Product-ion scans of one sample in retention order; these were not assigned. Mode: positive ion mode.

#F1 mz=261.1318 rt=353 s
153.0541  7 | 183.0912  9 | 184.0953  5 | 196.8803  8 | 203.1165  7 | 204.9139  7 | 212.9170  14 | 227.0939  12 | 250.9199  2 | 259.1746  7 | 261.1302  100

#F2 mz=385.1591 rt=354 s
105.0725  34 | 133.0777  49 | 205.1030  44 | 251.1291  60 | 261.1487  33 | 263.0826  48 | 269.2756  48 | 284.8626  46 | 287.1974  36 | 288.1897  35 | 314.8455  33 | 318.2065  34 | 328.3922  36 | 349.1333  33 | 353.9985  42 | 360.3644  37 | 367.1465  100 | 368.8734  62 | 380.8907  46 | 383.2473  37 | 383.2785  71 | 385.1553  78

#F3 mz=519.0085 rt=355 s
95.0886  10 | 119.0888  11 | 195.0988  9 | 277.9235  8 | 290.0760  11 | 364.4025  12 | 385.0279  10 | 407.0508  12 | 439.7684  11 | 451.4990  8 | 452.4882  8 | 460.2592  8 | 498.4963  49 | 498.6505  8 | 499.1566  9 | 504.3473  9 | 507.4933  81 | 507.9956  9 | 508.9922  8 | 517.0099  9 | 517.2787  10 | 517.3312  100

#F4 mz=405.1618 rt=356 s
81.0746  11 | 93.0673  11 | 182.0755  9 | 196.9125  12 | 200.9426  10 | 289.1620  8 | 300.8611  8 | 316.8400  8 | 322.3380  8 | 323.8378  8 | 325.3824  11 | 343.1763  8 | 347.1873  13 | 350.8717  10 | 351.1371  18 | 369.1465  25 | 371.1272  10 | 387.1527  12 | 388.1484  25 | 398.8595  13 | 403.1877  14 | 405.1600  100

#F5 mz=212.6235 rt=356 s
79.0548  29 | 97.1043  37 | 97.9956  30 | 109.1004  77 | 112.9890  32 | 123.1141  12 | 131.9274  46 | 134.9427  36 | 149.0144  100 | 170.9591  50 | 173.9382  40 | 179.1042  39 | 182.9382  28 | 183.0880  7 | 190.0404  36 | 191.1090  61 | 191.1775  16 | 194.9079  20 | 194.9465  37 | 203.0269  15 | 207.0250  35 | 207.0667  24

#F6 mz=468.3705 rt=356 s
95.0827  16 | 214.1432  44 | 255.8682  14 | 258.8686  16 | 296.1671  18 | 311.2553  21 | 349.9098  15 | 356.8257  15 | 357.8636  16 | 362.3764  14 | 378.8986  14 | 394.7987  16 | 399.7221  15 | 417.4996  14 | 427.1706  15 | 442.9734  12 | 444.1401  13 | 448.8708  25 | 452.2704  14 | 465.4560  17 | 466.4140  13 | 468.3689  100

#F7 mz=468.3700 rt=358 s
95.0855  15 | 112.1099  9 | 141.1217  7 | 214.1501  9 | 215.0602  10 | 223.1432  9 | 235.2029  6 | 290.8898  7 | 292.8934  14 | 311.2512  14 | 323.8821  9 | 385.8764  8 | 404.8271  6 | 412.8334  11 | 417.0228  7 | 427.8410  8 | 441.8312  8 | 448.3257  7 | 448.8588  11 | 452.9922  7 | 457.3248  8 | 468.3689  100

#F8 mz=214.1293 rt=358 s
81.0693  21 | 85.0663  29 | 97.0653  21 | 109.0991  58 | 123.1022  22 | 123.1454  28 | 131.0009  46 | 149.0108  65 | 151.0137  16 | 167.0221  44 | 172.0294  26 | 173.1099  26 | 176.1284  15 | 179.1785  31 | 182.1073  100 | 188.0011  16 | 189.0593  20 | 190.0541  27 | 197.1896  26 | 201.9479  33 | 202.1287  24 | 202.9336  18

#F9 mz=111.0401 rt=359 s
79.0156  41 | 88.0240  49 | 97.0282  100 | 99.0116  44

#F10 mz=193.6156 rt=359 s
109.1019  40 | 110.9098  23 | 158.9679  36 | 172.0944  51 | 174.9816  84 | 176.0730  22 | 176.9811  100 | 190.0374  26 | 191.1134  52

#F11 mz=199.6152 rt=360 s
81.0684  17 | 94.0719  13 | 96.1144  16 | 100.9962  15 | 102.9403  16 | 103.0255  14 | 112.9906  15 | 121.1029  15 | 130.9987  21 | 131.0213  14 | 132.9968  14 | 141.1248  15 | 149.0132  54 | 154.0768  17 | 159.9678  15 | 167.0243  100 | 176.9819  14 | 179.0999  34 | 185.0316  25 | 188.0820  15 | 188.1087  34 | 191.1822  42

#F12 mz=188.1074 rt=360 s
97.0706  25 | 112.9903  35 | 121.1044  30 | 129.0561  36 | 134.9412  24 | 137.0308  17 | 141.1237  32 | 149.0135  66 | 152.9573  28 | 167.0211  35 | 170.9608  30 | 176.0945  9 | 179.1057  10 | 188.1044  100

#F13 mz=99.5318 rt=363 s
79.0193  36 | 80.9890  6 | 88.0052  13 | 88.0231  85 | 91.0269  17 | 96.0106  12 | 97.0020  11 | 97.0288  100

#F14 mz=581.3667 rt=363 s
133.0854  6 | 199.1674  3 | 200.1140  4 | 251.0810  5 | 277.0889  4 | 294.2376  25 | 295.2197  4 | 311.2158  19 | 324.3440  4 | 326.8255  5 | 359.0302  4 | 398.2916  6 | 464.7869  4 | 484.9679  4 | 517.1207  5 | 533.3152  6 | 543.1177  4 | 548.3896  4 | 578.4147  6 | 579.3026  4 | 579.3392  5 | 581.3649  100

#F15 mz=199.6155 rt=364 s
107.0854  13 | 121.1037  36 | 127.1128  18 | 131.0013  31 | 132.0471  28 | 133.9992  15 | 134.0146  15 | 135.0318  19 | 149.0111  100 | 149.0378  17 | 158.0782  19 | 166.0432  17 | 167.0244  88 | 170.0919  23 | 171.1014  18 | 172.0242  14 | 179.1057  59 | 179.2138  22 | 185.0370  15 | 187.9979  12 | 188.1077  50 | 191.1752  24

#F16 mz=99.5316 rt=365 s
79.0173  80 | 87.0066  32 | 88.0221  100 | 88.0812  35 | 97.0303  91

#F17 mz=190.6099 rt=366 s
81.0654  11 | 92.0548  11 | 97.0652  15 | 98.9733  9 | 103.0220  10 | 109.0984  11 | 111.1192  17 | 112.0300  21 | 112.9917  12 | 121.1048  29 | 131.0048  25 | 149.0184  29 | 149.0444  13 | 149.1302  14 | 151.0464  31 | 154.0738  10 | 166.0077  12 | 167.0235  100 | 170.0955  12 | 171.9616  14 | 174.0576  10 | 188.1077  43

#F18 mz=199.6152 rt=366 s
93.0729  10 | 95.0885  20 | 106.9772  19 | 109.0994  16 | 111.0795  23 | 111.1145  14 | 121.1000  12 | 131.0031  67 | 141.1243  14 | 147.1163  14 | 167.0202  100 | 178.9621  13 | 179.0271  14 | 179.1005  45 | 179.1699  13 | 182.0949  9 | 185.0332  10 | 188.0013  11 | 188.1034  32 | 191.1838  28 | 192.1896  12 | 197.1089  15

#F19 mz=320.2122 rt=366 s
95.0868  8 | 151.1014  6 | 209.1870  6 | 215.9192  10 | 223.0467  17 | 232.9297  17 | 233.0787  7 | 234.9370  10 | 237.8606  8 | 241.9345  8 | 249.2122  8 | 253.1274  12 | 262.9134  9 | 269.1621  7 | 283.1624  16 | 283.2257  4 | 299.9024  5 | 300.9280  12 | 301.1591  9 | 303.9082  7 | 318.1625  8 | 320.2104  100

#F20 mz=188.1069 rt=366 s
134.9452  11 | 141.0908  52 | 152.9498  100 | 157.9390  37 | 167.0204  12 | 170.9622  77 | 176.0986  34 | 179.1011  48 | 188.1035  51

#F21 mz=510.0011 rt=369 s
89.0685  18 | 177.1136  19 | 201.0927  20 | 227.2004  56 | 229.9299  34 | 241.2268  18 | 281.2007  18 | 289.0635  19 | 312.9726  20 | 339.9308  21 | 397.4806  17 | 417.8811  23 | 437.1953  35 | 443.1514  24 | 467.1302  17 | 473.3038  19 | 491.9477  21 | 498.4910  42 | 498.5289  31 | 507.5001  100 | 507.9981  19 | 508.3064  18

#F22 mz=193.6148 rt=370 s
149.0089  27 | 152.9526  9 | 155.0880  19 | 157.9457  30 | 158.9686  12 | 159.9987  25 | 167.0266  25 | 170.9695  28 | 173.1064  31 | 173.1655  25 | 174.9754  100 | 176.9808  55 | 177.1612  25 | 188.9716  17

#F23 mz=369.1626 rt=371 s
136.9231  9 | 154.9334  11 | 172.9387  17 | 174.1025  8 | 190.9560  23 | 208.9627  10 | 234.8933  9 | 255.0617  8 | 296.2936  20 | 297.2963  9 | 301.0953  9 | 310.3840  11 | 310.9063  12 | 321.1681  9 | 330.8405  9 | 333.1346  11 | 333.1711  8 | 346.3870  9 | 348.0988  10 | 367.2504  20 | 367.2781  8 | 369.1608  100

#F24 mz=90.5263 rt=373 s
79.0168  15 | 88.0241  100

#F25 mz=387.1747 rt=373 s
172.9437  19 | 190.9497  11 | 208.9657  7 | 226.9682  5 | 245.1118  4 | 269.1783  5 | 271.1940  9 | 273.1052  5 | 289.2035  7 | 303.1817  7 | 333.1468  12 | 334.8592  9 | 349.1222  5 | 350.8668  9 | 351.1545  6 | 369.1616  100 | 370.1600  13 | 370.8798  14 | 371.1497  7 | 371.2571  5 | 385.2362  9 | 387.1714  64

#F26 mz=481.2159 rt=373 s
147.1209  6 | 225.1563  10 | 226.1723  4 | 238.8857  6 | 243.1656  10 | 251.0746  4 | 261.1739  10 | 262.1724  6 | 269.1958  7 | 279.1879  9 | 331.2181  9 | 356.8232  5 | 375.2656  6 | 376.2566  5 | 389.8031  4 | 397.0703  4 | 401.2611  9 | 402.2826  5 | 419.2668  18 | 420.2769  7 | 478.9979  4 | 481.2151  100

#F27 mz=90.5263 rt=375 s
79.0181  49 | 88.0237  100

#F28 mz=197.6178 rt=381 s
95.0809  18 | 103.0220  21 | 111.0826  13 | 111.1115  23 | 122.1096  20 | 131.0041  17 | 139.9313  12 | 149.0129  52 | 167.0228  100 | 174.9697  36 | 175.9995  13 | 180.1086  18 | 186.1102  22 | 194.9057  10 | 195.1083  18

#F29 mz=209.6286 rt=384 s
95.0847  31 | 107.0703  10 | 112.9922  15 | 123.1148  13 | 131.0003  32 | 139.9309  8 | 149.0130  100 | 152.0065  10 | 152.0904  17 | 167.0225  72 | 167.0676  28 | 174.0599  15 | 180.1084  57 | 185.0305  28 | 189.1140  85 | 190.0398  7 | 191.1041  23 | 198.1170  78 | 198.1537  24 | 200.1242  18 | 204.9463  8

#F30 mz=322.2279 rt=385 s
112.0273  13 | 112.0459  4 | 121.0351  8 | 131.0018  6 | 149.0120  9 | 167.0257  7 | 211.2089  7 | 217.1263  12 | 223.0506  35 | 226.1410  5 | 241.0616  5 | 262.1315  4 | 267.1644  14 | 277.0865  5 | 285.1744  20 | 285.2451  8 | 295.0689  6 | 303.1849  62 | 303.2609  6 | 304.1865  4 | 320.2285  6 | 322.2256  100

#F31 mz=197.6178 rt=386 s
96.0839  14 | 97.0976  11 | 107.0847  27 | 112.0289  29 | 121.1055  24 | 128.1128  19 | 131.0018  65 | 136.1174  17 | 137.0083  11 | 149.0143  100 | 160.0761  28 | 161.0793  20 | 166.0995  19 | 167.0231  92 | 168.0254  16 | 184.9601  13 | 185.0145  12 | 185.0389  9 | 186.1099  97 | 187.1099  14 | 190.1154  23 | 195.1037  31

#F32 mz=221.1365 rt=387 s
98.9952  13 | 100.9899  16 | 123.1163  40 | 131.0016  92 | 146.9813  14 | 149.0139  73 | 150.0176  17 | 164.0798  16 | 167.0241  100 | 168.0245  14 | 180.1089  44 | 185.0334  30 | 187.9949  21 | 189.1115  15 | 190.0022  12 | 190.0384  19 | 198.1211  24 | 199.1216  33 | 211.2067  18 | 212.2479  22 | 213.2091  12 | 218.9537  18

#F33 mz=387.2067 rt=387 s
107.0688  6 | 173.1176  6 | 190.0207  10 | 267.1654  13 | 285.1772  27 | 301.8973  6 | 303.1825  100 | 304.1869  13 | 310.9253  8 | 311.2606  6 | 314.8426  6 | 321.2005  14 | 322.1979  6 | 323.1996  7 | 341.2069  7 | 352.8815  11 | 357.2425  12 | 359.2152  12 | 361.8798  7 | 369.8665  6 | 370.8734  8 | 387.2096  51

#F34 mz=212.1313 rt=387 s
98.1028  19 | 109.0988  43 | 110.1089  22 | 123.1170  14 | 127.1553  23 | 131.0009  76 | 137.1341  14 | 143.1413  17 | 149.0111  100 | 150.0158  19 | 156.0416  15 | 158.0755  17 | 162.9736  18 | 167.0220  66 | 171.0989  21 | 174.0969  15 | 175.9362  15 | 189.1098  24 | 190.0351  13 | 195.1373  20 | 198.1228  48 | 199.1252  23

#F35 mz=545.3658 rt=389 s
133.0849  16 | 177.1071  5 | 184.1401  5 | 187.1321  5 | 189.0439  8 | 221.1400  5 | 233.0657  9 | 251.0783  8 | 254.1455  6 | 258.0810  5 | 351.3713  6 | 353.1633  5 | 439.8433  5 | 461.4701  6 | 498.4883  5 | 501.2691  6 | 510.8085  6 | 522.6441  7 | 526.9174  6 | 542.3270  12 | 543.3880  36 | 545.3651  100

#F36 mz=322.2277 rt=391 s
95.0840  6 | 99.0846  4 | 100.9900  4 | 111.1170  4 | 131.0046  5 | 149.0132  3 | 167.0258  6 | 185.0302  4 | 211.2041  6 | 217.1295  10 | 223.0504  15 | 233.0639  3 | 243.8677  3 | 267.1603  9 | 285.1726  15 | 285.2457  8 | 286.2491  3 | 303.1859  43 | 303.2434  3 | 304.1913  8 | 320.2289  5 | 322.2273  100

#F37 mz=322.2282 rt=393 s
85.1149  13 | 112.0258  42 | 131.0030  14 | 149.0157  16 | 195.0667  15 | 211.1647  13 | 215.0410  10 | 225.0183  15 | 226.1366  22 | 233.1505  13 | 263.2043  16 | 267.1669  34 | 275.3197  18 | 277.0941  13 | 281.1223  12 | 285.1747  12 | 285.2446  13 | 301.1657  28 | 303.1859  53 | 309.1103  17 | 320.2393  14 | 322.2263  100

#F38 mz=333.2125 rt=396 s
109.1015  4 | 161.0631  4 | 183.0714  5 | 189.0481  9 | 205.0919  7 | 207.0514  8 | 218.0983  8 | 222.9617  4 | 224.1252  5 | 248.9512  4 | 250.2114  4 | 253.1456  5 | 276.8910  4 | 287.1839  4 | 292.2098  4 | 296.0475  6 | 299.0724  5 | 311.1978  22 | 315.1607  5 | 321.1123  5 | 330.2126  4 | 333.2092  100

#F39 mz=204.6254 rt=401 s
81.0784  13 | 93.0714  15 | 95.0847  15 | 97.0662  6 | 109.1036  12 | 111.0811  21 | 112.0870  6 | 112.9785  6 | 119.0032  12 | 121.1005  9 | 123.1135  6 | 131.0013  39 | 137.1318  6 | 138.1366  6 | 149.0117  73 | 159.0829  7 | 167.0251  100 | 168.0316  10 | 185.0309  7 | 193.1179  54 | 193.1628  7 | 202.1266  16

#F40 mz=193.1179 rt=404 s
107.0835  23 | 111.0816  27 | 112.9865  12 | 121.0994  17 | 123.1168  20 | 131.0031  23 | 135.1172  33 | 149.0103  61 | 167.0234  53 | 169.1606  15 | 174.9711  100

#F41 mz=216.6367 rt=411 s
95.0825  16 | 96.0906  24 | 98.9768  15 | 100.9897  21 | 109.1022  27 | 119.0006  22 | 123.1195  15 | 131.0051  52 | 149.0147  100 | 151.1531  19 | 152.0092  18 | 158.9607  19 | 167.0330  32 | 169.9305  20 | 174.0620  18 | 187.1150  37 | 189.0013  18 | 196.0959  23 | 196.1166  28 | 196.2230  29 | 199.0665  15 | 205.1271  72

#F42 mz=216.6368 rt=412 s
95.0856  12 | 112.9913  10 | 112.9982  15 | 131.0027  57 | 149.0116  100 | 159.1148  13 | 167.0243  46 | 181.8069  15 | 183.1162  14 | 185.0273  10 | 187.1151  32 | 196.1287  20 | 197.1221  25 | 205.1250  34 | 206.1256  24 | 207.2167  17 | 209.0716  10

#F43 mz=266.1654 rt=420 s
159.0900  16 | 161.0614  73 | 164.1034  9 | 189.0482  11 | 194.9081  9 | 207.0543  22 | 208.0583  12 | 225.0655  9 | 233.0634  17 | 239.9367  19 | 244.1498  13 | 244.2151  20 | 249.2423  14 | 250.2230  10 | 255.2166  9 | 256.1566  14 | 266.1668  100

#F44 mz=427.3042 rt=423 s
99.0812  15 | 151.0982  21 | 219.8624  13 | 237.1204  13 | 283.1678  15 | 307.1904  39 | 325.2025  61 | 326.2123  18 | 327.2040  15 | 337.2266  14 | 343.2130  58 | 344.2250  25 | 347.3217  47 | 348.3116  15 | 361.0322  12 | 363.8440  17 | 390.9165  13 | 393.2240  13 | 399.2509  13 | 401.7443  15 | 413.2291  16 | 427.3054  100

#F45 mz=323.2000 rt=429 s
95.0894  5 | 123.1164  4 | 145.0183  4 | 158.9935  4 | 174.0743  16 | 183.0817  4 | 196.0904  4 | 205.0899  9 | 207.0530  6 | 213.1824  8 | 215.0612  4 | 233.0874  4 | 239.2490  5 | 251.0821  17 | 277.0957  20 | 281.2480  8 | 301.1765  4 | 301.6904  5 | 303.1215  5 | 320.0323  4 | 321.1220  24 | 323.1972  100

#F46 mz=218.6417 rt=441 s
81.0784  7 | 95.0838  55 | 98.9767  18 | 107.0861  9 | 113.1012  11 | 131.0037  50 | 149.0116  63 | 149.1275  9 | 152.9532  9 | 166.1672  8 | 167.0213  100 | 171.0158  7 | 177.1667  8 | 185.0319  17 | 191.1947  8 | 198.1283  19 | 201.1315  11 | 207.1344  44 | 216.1007  8 | 216.1366  22 | 216.2737  10 | 217.1132  27

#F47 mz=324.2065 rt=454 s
139.0439  5 | 152.0515  5 | 154.0584  6 | 173.1519  5 | 174.0720  20 | 183.0543  7 | 189.0409  8 | 196.0929  10 | 205.0896  10 | 207.0567  13 | 251.0870  10 | 277.0984  18 | 283.2668  33 | 284.2678  6 | 290.1815  4 | 292.8956  5 | 295.0952  5 | 295.9131  4 | 302.1996  5 | 305.7366  5 | 321.1250  9 | 324.2058  100

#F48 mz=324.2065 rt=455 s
110.0273  17 | 161.0611  24 | 174.0691  27 | 202.7936  4 | 205.0890  36 | 207.0526  18 | 231.0598  23 | 246.1845  4 | 251.0803  17 | 257.2410  13 | 260.1173  14 | 283.2646  58 | 284.2694  12 | 301.9035  21 | 321.1183  28 | 321.2270  5 | 324.2075  100

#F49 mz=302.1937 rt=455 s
157.1212  6 | 161.0626  16 | 163.0303  14 | 174.0726  16 | 181.0385  5 | 183.0749  30 | 189.0480  10 | 207.0515  13 | 221.1472  4 | 233.0747  9 | 234.0691  7 | 234.0917  3 | 251.0803  29 | 259.0818  10 | 259.1286  4 | 268.9329  8 | 277.0985  21 | 281.1737  6 | 283.2590  36 | 284.2717  6 | 298.8789  5 | 302.1941  100

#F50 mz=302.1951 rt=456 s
129.0630  4 | 141.9588  21 | 147.1203  19 | 174.0725  17 | 183.0717  41 | 194.0742  17 | 202.9530  13 | 225.0658  15 | 233.0647  13 | 251.0833  16 | 257.2462  11 | 277.0929  14 | 279.8990  11 | 283.2631  21 | 294.7279  5 | 295.1884  9 | 302.1908  100

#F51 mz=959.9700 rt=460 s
350.2999  85 | 365.1510  78 | 409.1979  81 | 410.8512  85 | 662.0380  47 | 663.0408  75 | 767.0093  49 | 808.1489  43 | 858.6044  72 | 862.9334  100 | 864.3284  70 | 906.6117  97 | 910.6334  57 | 912.9587  51 | 940.9648  42 | 941.7545  82 | 951.5551  72 | 955.6718  72 | 956.6543  78 | 956.7254  55 | 957.5798  48 | 957.8412  75

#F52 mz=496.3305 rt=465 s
89.0564  8 | 90.0615  5 | 212.9168  7 | 228.1202  12 | 242.9368  11 | 243.1250  8 | 251.9548  6 | 266.9587  7 | 321.0396  5 | 322.2209  6 | 334.1530  7 | 339.2221  14 | 357.2369  19 | 380.2502  6 | 381.2979  6 | 441.2836  8 | 449.2719  6 | 463.7677  8 | 478.3515  6 | 479.3720  8 | 493.3040  6 | 496.3299  100

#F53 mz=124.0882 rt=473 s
88.9516  6 | 124.0871  100

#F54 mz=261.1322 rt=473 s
124.9437  7 | 149.0155  11 | 243.9222  19 | 244.9211  9 | 258.0021  5 | 259.0113  6 | 261.1313  100

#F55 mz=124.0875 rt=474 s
123.0920  20 | 124.0867  100

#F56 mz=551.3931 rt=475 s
89.0563  14 | 237.1101  5 | 283.1688  4 | 297.2803  5 | 311.2950  25 | 311.3566  5 | 313.3051  4 | 315.0781  6 | 331.1741  5 | 334.2332  6 | 337.3511  2 | 374.3027  1 | 461.2706  4 | 476.8244  3 | 537.0078  9 | 547.1307  2 | 548.2637  6 | 548.3505  4 | 549.3901  3 | 549.4285  5 | 551.3891  100

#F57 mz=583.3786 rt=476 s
151.1636  18 | 181.0418  64 | 323.0277  44 | 436.1889  38 | 475.4993  40 | 476.8334  100 | 491.0390  33 | 510.7110  20 | 537.1120  36 | 566.7896  54 | 580.4079  27 | 581.3568  44

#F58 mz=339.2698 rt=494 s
263.3416  3 | 339.2671  100

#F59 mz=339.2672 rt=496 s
162.9012  100 | 313.9318  51

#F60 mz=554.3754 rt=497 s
89.0593  5 | 133.0839  3 | 144.0757  8 | 171.0641  7 | 248.9201  6 | 249.0002  9 | 297.1606  5 | 322.3295  8 | 342.7864  7 | 372.0949  4 | 397.2439  3 | 397.8503  4 | 434.8188  6 | 444.7728  2 | 459.7911  6 | 465.7939  4 | 481.1685  4 | 525.2762  4 | 551.8782  7 | 552.3701  14 | 554.3699  100

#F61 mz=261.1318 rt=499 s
176.1609  2 | 218.9385  9 | 238.9144  12 | 261.1326  100

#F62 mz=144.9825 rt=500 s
121.9658  100 | 144.9833  100

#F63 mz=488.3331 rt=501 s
117.0938  22 | 213.1614  8 | 305.1229  12 | 309.8942  12 | 361.1978  11 | 384.7755  11 | 400.8368  15 | 405.2942  12 | 407.4314  5 | 417.2636  9 | 422.7910  11 | 424.7610  15 | 439.8271  11 | 440.8262  19 | 444.7921  11 | 453.8000  18 | 488.3343  100

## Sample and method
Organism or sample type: Homo sapiens
Instrument: maXis
Material: facial skin swab
Clinical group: healthy
Method: C18 reverse phase, ESI positive, maXis
Extract: ethanol-water 1:1
Study: Shiseido skin samples
Keywords: skin, beauty products
